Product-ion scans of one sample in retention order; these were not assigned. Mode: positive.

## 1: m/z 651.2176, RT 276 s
Very strong (> 70 %): 337.1036. Strong (30–70 %): 338.1082. Medium (10–30 %): 101.9129, 109.0657, 143.0878, 195.0720, 215.1068, 223.1038, 260.1458, 280.9297, 281.1929, 303.9243, 327.2047, 368.2155, 386.2558, 418.2268, 433.9951, 445.0802.

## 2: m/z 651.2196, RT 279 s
Very strong (> 70 %): 337.1064. Medium (10–30 %): 133.1516, 212.1262, 338.1063. Weak (≤ 10 %): 112.0462, 136.0411, 137.0609, 203.1357, 209.1576, 225.1157, 282.1507, 313.9729, 315.0551, 358.0681, 361.2007, 366.1400, 595.1540, 649.4088.

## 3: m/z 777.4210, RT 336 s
Very strong (> 70 %): 437.1959. Strong (30–70 %): 363.2067, 438.1993. Medium (10–30 %): 415.2467. Weak (≤ 10 %): 153.0520, 159.1113, 191.0398, 245.0652, 326.9749, 357.2035, 369.1624, 387.2200, 414.2366, 426.0482, 433.2545, 437.2567, 437.3063, 437.7055.

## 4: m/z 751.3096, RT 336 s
Very strong (> 70 %): 437.1938. Medium (10–30 %): 413.2277, 438.1997. Weak (≤ 10 %): 115.0753, 225.1067, 304.1568, 312.0421, 317.6891, 337.1065, 358.2035, 363.2167, 377.1956, 431.0894, 432.0266, 433.3331, 439.2271, 453.1673, 533.2809.

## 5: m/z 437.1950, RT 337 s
Very strong (> 70 %): 437.1929. Medium (10–30 %): 79.0585, 100.0771, 105.0716, 111.0846, 123.0430, 135.0460, 136.0829, 149.0674, 149.1378, 174.0074, 222.1401, 239.1239, 244.1326, 286.9792, 310.2329, 345.1423, 381.1719.

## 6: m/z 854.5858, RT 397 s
Very strong (> 70 %): 504.3430. Medium (10–30 %): 104.1087, 445.2681, 505.3450. Weak (≤ 10 %): 116.1075, 118.1037, 289.8757, 444.9758, 446.2708, 449.2504, 506.3432, 506.4073, 507.3424, 516.3453, 643.3391, 852.4971.

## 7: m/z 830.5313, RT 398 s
Very strong (> 70 %): 504.3419. Medium (10–30 %): 104.1097, 445.2691, 505.3459, 506.3489. Weak (≤ 10 %): 86.0999, 147.1176, 166.0403, 187.1120, 269.1191, 373.2334, 429.2874, 432.2661, 440.1583, 446.2753, 484.3012, 504.4276, 635.3173.

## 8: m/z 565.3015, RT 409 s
Very strong (> 70 %): 339.2868. Strong (30–70 %): 340.2892. Medium (10–30 %): 127.0417, 146.9707, 147.0164, 177.0148, 230.9959, 233.0777, 249.0024, 277.1942, 300.1591, 375.4565, 384.1962, 389.2113, 404.9798, 445.2736, 496.2509, 565.3014.

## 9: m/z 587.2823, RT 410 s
Very strong (> 70 %): 587.2812. Medium (10–30 %): 201.0136, 270.9844, 316.2099, 331.2301, 343.1399, 343.2246, 365.0302, 397.2327. Weak (≤ 10 %): 130.0571, 174.0468, 203.1131, 231.0929, 294.0671, 342.3193, 373.0953, 384.9407, 473.2581.

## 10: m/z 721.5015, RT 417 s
Very strong (> 70 %): 355.2240, 371.2565. Strong (30–70 %): 372.2596, 389.2674. Medium (10–30 %): 356.2286, 390.2695. Weak (≤ 10 %): 246.7548, 251.1646, 253.2766, 263.1235, 266.9518, 302.7615, 337.0731, 349.2797, 372.3116, 373.2608, 391.2705, 407.2212.

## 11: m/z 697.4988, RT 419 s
Very strong (> 70 %): 371.2573. Strong (30–70 %): 331.2269, 389.2661. Medium (10–30 %): 355.2224, 365.1321, 365.2028, 369.2112, 372.2589, 390.2715. Weak (≤ 10 %): 328.1982, 337.1050, 337.1569, 348.1845, 387.2417, 389.3109, 405.2346, 549.3099, 697.4991.

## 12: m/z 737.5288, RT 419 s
Very strong (> 70 %): 371.2571, 389.2666. Strong (30–70 %): 390.2698. Medium (10–30 %): 299.1591, 332.2257, 372.2582, 373.2264, 373.2563, 375.2503, 387.2156, 387.2479, 388.1989, 391.2729, 393.2372, 403.2840, 405.2278, 405.2779. Weak (≤ 10 %): 400.2613.

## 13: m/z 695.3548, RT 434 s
Very strong (> 70 %): 337.1058. Medium (10–30 %): 338.1105, 381.2421. Weak (≤ 10 %): 89.0595, 156.8576, 183.1821, 220.0652, 261.9768, 323.2081, 335.1873, 336.2268, 338.2527, 339.1124, 343.1896, 380.1586, 381.2928, 382.2472, 593.2254.

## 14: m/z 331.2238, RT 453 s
Very strong (> 70 %): 105.0343. Strong (30–70 %): 149.0617. Medium (10–30 %): 95.0880, 105.0716, 106.0437, 109.0305, 146.1044, 150.0656, 163.1458, 187.8469, 189.0640, 240.2744, 321.1209. Weak (≤ 10 %): 107.0861, 109.0679, 109.1219, 193.1944, 249.0582.

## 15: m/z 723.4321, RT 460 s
Very strong (> 70 %): 373.2124. Strong (30–70 %): 374.2165. Medium (10–30 %): 375.2110. Weak (≤ 10 %): 241.1076, 337.1087, 355.2284, 367.1907, 367.7356, 373.2560, 393.1587, 393.2520, 394.2986, 399.2889, 409.2755, 437.0363, 455.3085, 721.4744, 723.4426.

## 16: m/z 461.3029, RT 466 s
Very strong (> 70 %): 461.3026. Medium (10–30 %): 349.2089. Weak (≤ 10 %): 99.0754, 105.0736, 131.0608, 131.0838, 135.1199, 145.0646, 157.0693, 187.1555, 189.1678, 231.1372, 251.1235, 255.1685, 268.1807, 343.2945, 349.2943, 459.1208.

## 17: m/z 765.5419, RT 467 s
Very strong (> 70 %): 461.3026. Strong (30–70 %): 462.3078. Medium (10–30 %): 327.2310, 463.3089, 465.3342. Weak (≤ 10 %): 132.9864, 232.1092, 239.2313, 267.1172, 323.9838, 330.1237, 385.2697, 440.3208, 453.2917, 461.3640, 463.1500, 463.1778, 593.3994.

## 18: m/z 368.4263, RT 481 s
Very strong (> 70 %): 368.4238. Medium (10–30 %): 164.0840, 181.0948, 193.0948, 213.1098, 227.1841, 260.3094. Weak (≤ 10 %): 81.0700, 119.0886, 144.9724, 157.1066, 168.0415, 175.1550, 223.0920, 265.9100, 306.1219, 308.9246, 353.2358.

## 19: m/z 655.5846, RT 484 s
Very strong (> 70 %): 339.2878. Medium (10–30 %): 337.1074, 340.2911, 351.2286, 352.2305. Weak (≤ 10 %): 111.9915, 132.9865, 227.0585, 282.1206, 289.7235, 315.2351, 337.2759, 338.1114, 338.2235, 341.2969, 363.2437, 393.2414, 407.2271.

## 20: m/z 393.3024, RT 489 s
Very strong (> 70 %): 291.2336. Medium (10–30 %): 159.1164, 162.0181, 165.1170, 197.1238, 221.1577, 225.1635, 258.9581, 292.2342. Weak (≤ 10 %): 149.0505, 186.9083, 190.1371, 193.1227, 195.1250, 207.1330, 211.1518, 222.8994, 249.1556.

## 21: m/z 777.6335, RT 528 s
Very strong (> 70 %): 365.3055. Strong (30–70 %): 366.3082. Medium (10–30 %): 117.0938, 175.1341, 231.1624, 234.0303, 255.1527, 351.1470, 367.3233, 385.2684, 549.3193. Weak (≤ 10 %): 181.1003, 184.8891, 190.0219, 255.0987, 353.0978, 365.3729, 366.1134.

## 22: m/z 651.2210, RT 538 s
Very strong (> 70 %): 337.1066. Strong (30–70 %): 338.1056. Medium (10–30 %): 112.9950, 147.0116, 151.0079, 174.0152, 189.1296, 202.0973, 207.1214, 208.0751, 210.0929, 222.1223, 226.9566, 331.2626, 336.7992, 339.1132, 367.2438, 453.2298.

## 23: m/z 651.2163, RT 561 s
Very strong (> 70 %): 337.1061. Medium (10–30 %): 95.0861, 124.0904, 140.9016, 171.1194, 182.0915, 203.1074, 213.0479, 230.9691, 263.1331, 269.1290, 336.1139, 338.1141, 339.1366, 347.3172, 350.8975, 417.3456, 423.2383.

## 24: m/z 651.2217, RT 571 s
Very strong (> 70 %): 337.1057. Medium (10–30 %): 167.0822, 172.0832, 211.0943, 332.8535, 349.2675, 423.2309, 444.1511. Weak (≤ 10 %): 177.1130, 184.0444, 199.1527, 305.2019, 319.0660, 372.2595, 373.1613, 499.0012, 513.3657, 606.4540.

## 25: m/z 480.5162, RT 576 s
Very strong (> 70 %): 480.5171. Strong (30–70 %): 337.1059. Medium (10–30 %): 74.0316, 97.9748, 104.1139, 149.0921, 181.0902, 184.0716, 184.8869, 219.0379, 229.0795, 231.9011, 256.2663, 258.2779, 283.1775, 285.2888, 322.2949, 338.1149.

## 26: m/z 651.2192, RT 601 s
Very strong (> 70 %): 337.1025. Medium (10–30 %): 76.8873, 153.0620, 184.8946, 187.0742, 216.9156, 218.9139, 226.9508, 271.1154, 275.0474, 294.1730, 338.1096, 359.7555, 365.1292, 426.2824, 452.9280, 458.2528, 526.3451.

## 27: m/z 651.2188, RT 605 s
Very strong (> 70 %): 337.1054. Medium (10–30 %): 133.0895, 148.9484, 162.9934, 185.1539, 221.1131, 226.9521, 262.9234, 271.9766, 273.2533, 338.1031, 339.1049, 346.7781, 365.1363, 392.9652, 467.3607, 537.2710, 649.4995.

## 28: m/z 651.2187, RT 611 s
Very strong (> 70 %): 337.1053. Medium (10–30 %): 102.0657, 125.0957, 164.9793, 226.9530, 237.1550, 258.0124, 310.8359, 338.1128, 503.3219, 649.3844, 649.4684. Weak (≤ 10 %): 163.0065, 231.0600, 293.9210, 317.9554, 387.2080, 485.3394.

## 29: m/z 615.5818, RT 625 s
Very strong (> 70 %): 615.5800. Medium (10–30 %): 74.0845, 87.0564, 97.1069, 105.0698, 123.1094, 124.1260, 176.0670, 226.9552, 255.0644, 327.2345, 337.1116, 355.2197, 374.2027, 383.1885, 389.8948, 559.5192, 613.7108.

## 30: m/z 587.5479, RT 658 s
Very strong (> 70 %): 587.5490. Strong (30–70 %): 147.0111. Medium (10–30 %): 123.0541, 151.1181, 161.8487, 216.9245, 223.0924, 226.9502, 256.1192, 270.2522, 296.0718, 329.1572, 342.2094, 437.3069, 443.2254, 457.9637, 459.3132, 585.4697.

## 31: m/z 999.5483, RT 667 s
Very strong (> 70 %): 337.1052. Medium (10–30 %): 338.1095, 685.4363. Weak (≤ 10 %): 335.1491, 335.1928, 336.9310, 337.0040, 338.1691, 338.2276, 339.1746, 421.2454, 423.9710, 477.1021, 478.1013, 603.8521, 622.1300, 686.4357, 817.0211.

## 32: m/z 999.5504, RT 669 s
Very strong (> 70 %): 337.1060. Strong (30–70 %): 338.1067. Medium (10–30 %): 137.1077, 140.0656, 233.0284, 339.1114, 340.1243, 426.0575, 488.8583. Weak (≤ 10 %): 216.9261, 255.9319, 265.2921, 309.1317, 337.1444, 340.1977, 497.0983, 571.8825, 597.9908.

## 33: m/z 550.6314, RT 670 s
Very strong (> 70 %): 550.6298. Medium (10–30 %): 79.0533, 82.9441, 98.9193, 105.0065, 123.0806, 141.0693, 144.0097, 150.9348, 184.8903, 216.9244, 230.0156, 242.8456, 281.0435, 293.1682, 301.0830, 361.1557, 548.3582.

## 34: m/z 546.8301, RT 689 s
Very strong (> 70 %): 216.9248, 226.9523. Strong (30–70 %): 90.9796, 134.0226, 162.9965, 167.9312, 190.0141, 218.9223, 228.1746, 271.1454, 279.0779, 298.1039, 325.1343, 337.1055, 344.9584, 352.8996, 377.3664, 542.9471.

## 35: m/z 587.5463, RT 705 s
Very strong (> 70 %): 587.5529. Medium (10–30 %): 82.9565, 87.9784, 90.9780, 176.0669, 233.9082, 315.1920, 349.2083, 383.1402, 459.2904. Weak (≤ 10 %): 155.9624, 204.9867, 223.9476, 253.1462, 272.1073, 337.1014, 417.9540, 418.2386.

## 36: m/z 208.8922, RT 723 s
Very strong (> 70 %): 150.0686. Medium (10–30 %): 80.9503, 83.0618, 93.0694, 107.0677, 108.0635, 109.0435, 110.0584, 122.0704, 124.0886, 125.0925, 135.0600, 149.1145, 151.0325, 151.0648, 151.1254, 168.0768, 174.0889.

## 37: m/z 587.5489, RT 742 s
Very strong (> 70 %): 587.5509. Strong (30–70 %): 337.1204. Medium (10–30 %): 105.0024, 133.0897, 158.9651, 173.1014, 216.9200, 218.9167, 223.0952, 248.8921, 272.1146, 277.1017, 282.2743, 283.2570, 327.3310, 392.9302, 409.2876, 524.2355.

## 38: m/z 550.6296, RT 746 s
Very strong (> 70 %): 550.6286. Medium (10–30 %): 96.9248, 158.9646, 206.8929, 211.0336, 216.9234, 218.9199, 232.9584, 233.0273, 255.0134, 270.2359, 279.9283, 283.1269, 307.1111, 333.1906, 343.1662, 375.0797, 419.2488.

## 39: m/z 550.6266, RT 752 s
Very strong (> 70 %): 550.6323. Medium (10–30 %): 90.9777, 104.0094, 134.0157, 139.1143, 170.9638, 201.0394, 216.9201, 226.9538, 230.8426, 237.0418, 283.9873, 285.2918, 286.9878, 311.8847, 388.2793, 403.2703, 434.1413.

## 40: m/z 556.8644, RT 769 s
Very strong (> 70 %): 226.9545. Strong (30–70 %): 96.9288, 148.9368, 158.9647, 159.9679, 178.0058, 194.9835, 195.9705, 216.9232, 221.1198, 229.0162, 254.9851, 258.1085, 297.0992, 323.1804, 357.0617, 371.1560, 372.4208.

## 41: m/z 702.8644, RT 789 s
Very strong (> 70 %): 226.9532. Strong (30–70 %): 158.9675. Medium (10–30 %): 206.9157, 216.9224, 218.9234, 242.8424, 246.0061, 256.1445, 294.9304, 308.8971, 336.9236, 342.8683, 362.9316, 430.8254, 432.8454, 450.8364, 496.9512, 611.0880.

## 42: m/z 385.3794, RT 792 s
Very strong (> 70 %): 324.3287. Strong (30–70 %): 325.3300. Medium (10–30 %): 85.1032, 123.1158, 134.0546, 149.0966, 163.0444, 182.0755, 183.1150, 204.1031, 265.0553, 267.1046, 278.1218, 313.1599, 323.1332, 326.3296, 327.1333, 336.2926.

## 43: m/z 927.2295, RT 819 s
Very strong (> 70 %): 923.0064. Strong (30–70 %): 924.0162. Medium (10–30 %): 167.0768, 235.1233, 599.8088, 631.6553, 648.7757, 673.6777, 714.6122, 767.7686, 780.6890, 786.6599, 839.6694, 922.0179, 922.3126, 924.2273, 924.3905, 925.0103.

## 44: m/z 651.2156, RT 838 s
Very strong (> 70 %): 337.1067. Medium (10–30 %): 49.9604, 209.1172, 338.1086, 338.1491, 457.7035. Weak (≤ 10 %): 98.9192, 188.8535, 325.8148, 340.1893, 343.9909, 366.8972, 437.2231, 452.8387, 469.6971, 529.7200, 552.2207, 601.6891.

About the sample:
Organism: Porites
Acquired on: maXis
Study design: Coral (Porites) samples were collected to allow 3D visualization of the coral metabolome.
Material: coral tissue
Project: 3D Coral Metabolomics
MassIVE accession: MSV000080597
